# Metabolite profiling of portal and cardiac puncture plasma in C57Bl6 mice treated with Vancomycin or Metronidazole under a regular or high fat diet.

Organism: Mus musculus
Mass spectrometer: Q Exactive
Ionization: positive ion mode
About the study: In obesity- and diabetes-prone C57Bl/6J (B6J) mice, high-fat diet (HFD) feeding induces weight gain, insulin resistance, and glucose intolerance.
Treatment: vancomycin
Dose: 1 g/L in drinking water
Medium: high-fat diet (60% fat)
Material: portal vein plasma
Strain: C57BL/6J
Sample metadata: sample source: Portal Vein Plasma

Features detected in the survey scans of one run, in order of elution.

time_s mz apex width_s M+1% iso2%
138 167.106 3.7e5 3 - -
138 190.143 3.5e5 2 - -
138 386.140 3.2e5 2 - -
138 95.085 2.8e5 2 - -
138 232.189 2.2e5 2 - -
138 127.075 1.8e5 3 - -
138 256.189 1.7e5 2 - -
138 344.093 1.7e5 2 - -
138 109.101 1.7e5 2 - -
138 278.158 1.5e5 5 - -
139 173.116 1.8e6 2 9 -
139 273.252 1.4e6 2 17 -
139 211.168 1.3e6 2 13 -
139 155.106 1.2e6 2 11 -
139 193.158 9.5e5 2 16 -
139 242.210 5.9e5 2 - -
139 241.142 5.6e5 3 17 -
139 87.080 4.9e5 3 - -
139 175.147 4.8e5 2 16 -
139 197.153 4.5e5 2 - -
139 243.121 3.9e5 3 - -
139 559.170 3.5e5 2 29 -
139 258.205 2.9e5 2 - -
139 250.176 2.9e5 2 - -
139 211.132 2.5e5 3 19 -
139 394.223 2.4e5 2 - -
139 119.085 1.9e5 2 - -
139 328.318 1.9e5 2 - -
139 326.303 1.8e5 2 - -
139 240.194 1.5e5 2 - -
139 153.090 1.3e6 2 10 -
139 224.184 7.5e5 3 13 -
139 363.217 7.4e5 11 20 -
139 105.090 5.1e5 2 - -
139 452.392 3.3e5 3 30 -
139 259.236 3.3e5 2 16 -
139 179.142 3.0e5 2 - -
139 191.127 2.8e5 2 - -
139 300.287 2.4e5 2 - -
139 466.407 2.0e5 2 - -
139 161.132 1.6e5 2 - -
139 246.058 5.9e5 2 12 -
139 217.161 5.9e5 3 13 8
139 131.106 5.9e5 3 - -
139 73.064 3.4e5 2 - -
139 299.137 3.0e5 2 23 -
139 346.146 2.8e5 2 - -
139 289.246 2.8e5 2 16 -
139 358.109 1.6e5 2 - -
139 200.163 6.5e5 2 11 -
139 438.376 3.8e5 3 23 -
139 252.215 2.7e5 3 - -
139 329.147 1.9e5 2 - -
139 116.106 1.7e5 8 - -
140 615.428 1.8e6 3 37 8
140 333.142 1.4e6 5 19 -
140 230.174 6.2e5 3 17 -
140 156.039 5.8e5 4 - -
140 279.091 5.4e5 2 26 -
140 212.163 5.1e5 3 15 -
140 159.101 3.9e5 4 - -
140 223.987 3.7e5 117 - -
140 263.147 2.5e5 4 - -
140 218.153 1.6e5 2 - -
140 188.066 2.1e6 4 7 -
140 199.045 6.6e5 4 8 -
140 424.360 4.4e5 4 23 -
140 308.204 2.0e5 5 - -
141 186.148 3.0e5 4 15 -
141 139.075 6.8e5 3 10 -
141 249.031 3.1e5 3 - -
141 244.225 2.8e5 2 17 -
141 210.111 2.1e5 4 - -
141 198.148 4.2e5 6 13 -
141 274.076 3.1e5 7 - -
142 191.106 5.5e5 3 14 -
142 169.133 1.5e5 4 - -
142 216.158 9.0e5 7 - -
142 242.173 3.0e5 4 17 -
142 305.157 1.9e5 10 - -
142 212.091 1.9e5 7 - -
142 302.230 4.4e5 6 18 -
143 361.137 6.3e5 13 19 -
144 171.148 1.7e6 2 - -
144 166.085 2.2e5 5 - -
145 171.148 2.0e6 2 10 -
145 149.026 6.3e5 8 - -
145 202.143 5.8e5 8 19 -
145 219.173 2.8e5 13 - -
145 172.132 1.7e6 6 10 -
145 288.215 8.4e5 5 20 -
145 184.132 5.2e5 7 10 -
147 391.281 2.9e5 12 - -
148 332.252 5.4e5 18 18 -
148 426.318 1.9e5 7 - -
149 256.189 1.8e5 8 - -
149 132.101 1.9e6 17 7 -
149 170.117 9.3e5 11 - -
149 216.194 9.2e5 6 14 -
149 156.101 8.2e5 18 - -
149 274.199 7.5e5 7 - -
149 188.127 4.2e5 11 - -
149 269.184 2.7e5 21 - -
149 128.106 2.3e5 31 - -
150 288.198 8.7e5 16 - -
150 86.096 4.5e5 20 - -
150 286.210 2.1e5 21 - -
151 158.117 1.6e5 17 - -
151 258.058 5.2e5 7 12 -
151 461.855 2.7e5 13 - -
151 236.171 1.5e5 14 - -
151 463.853 2.6e5 13 - -
152 235.168 8.6e5 15 - -
152 151.005 7.1e5 21 - -
152 295.046 1.9e5 20 - -
153 251.184 5.2e5 14 - -
153 171.075 5.1e5 15 - -
154 242.173 3.4e5 11 - -
154 135.080 1.8e5 17 - -
156 177.090 9.6e5 8 - -
157 247.053 3.0e5 9 13 -
157 260.184 2.1e5 12 - -
157 177.043 1.8e5 52 - -
159 713.061 5.4e5 56 - -
159 144.981 2.7e5 3 - -
159 299.147 1.8e5 15 - -
159 146.980 1.8e5 3 - -
159 179.040 1.7e5 54 - -
159 141.040 1.6e5 30 - -
159 301.002 1.5e5 20 - -
159 193.142 8.3e5 14 11 -
159 223.025 5.4e5 20 - -
159 117.090 1.7e5 16 - -
160 228.158 2.2e5 14 - -
162 784.659 2.3e5 13 - -
162 167.117 1.8e5 6 - -
162 135.101 4.1e5 78 - -
163 200.127 2.9e5 15 - -
164 194.080 2.9e5 12 - -
166 259.187 2.9e5 10 15 -
168 74.060 3.9e5 11 - -
168 201.101 2.7e5 14 - -
168 250.986 3.3e5 60 - -
169 174.112 5.0e5 15 11 -
169 243.096 3.7e5 20 - -
169 233.091 2.7e5 12 - -
169 189.061 2.1e5 52 - -
170 205.096 2.0e5 15 14 -
170 181.052 4.9e5 18 - -
170 160.096 1.9e5 16 - -
171 237.168 3.2e5 18 - -
171 165.111 2.7e5 17 - -
171 229.096 2.4e5 13 17 -
171 186.111 1.9e5 14 - -
171 292.163 3.6e5 14 - -
171 144.981 2.6e5 3 - -
171 146.980 1.7e5 3 - -
173 700.566 2.1e5 16 - -
174 144.981 3.0e5 1 - -
174 146.980 1.8e5 1 - -
176 285.045 1.8e5 56 - -
176 497.057 1.8e5 53 - -
177 337.173 2.0e5 21 - -
178 117.054 4.7e5 21 - -
179 221.120 6.4e5 18 - -
179 146.979 1.5e5 2 - -
179 179.127 4.5e5 18 - -
180 81.033 2.9e5 22 - -
181 499.054 2.2e5 56 - -
182 338.048 5.4e5 56 - -
182 711.064 4.9e5 56 - -
182 336.051 2.8e5 55 - -
182 448.048 2.0e5 57 - -
182 446.051 3.6e5 56 - -
182 91.021 1.7e5 11 - -
182 99.043 3.1e5 21 - -
183 131.533 1.6e5 1 - -
183 245.075 1.2e6 22 - -
183 347.121 5.0e5 21 - -
183 715.058 4.7e5 55 - -
183 340.045 4.6e5 56 - -
183 709.067 2.7e5 55 13 -
183 717.055 2.6e5 55 - -
183 277.116 1.9e5 15 - -
183 342.042 1.9e5 55 - -
184 501.051 1.5e5 56 - -
185 76.272 3.1e5 14 - -
185 76.271 2.1e5 13 - -
185 444.054 3.1e5 56 - -
187 86.096 4.6e5 26 6 -
187 76.272 2.8e5 1 - -
187 245.094 1.6e5 13 - -
187 166.085 1.7e5 14 - -
188 208.096 5.2e5 14 - -
189 131.533 2.7e5 1 - -
189 111.020 2.1e5 1 - -
189 251.101 1.1e6 15 14 -
191 131.117 5.0e5 19 - -
191 286.210 2.0e6 20 15 -
191 269.184 1.0e6 20 17 -
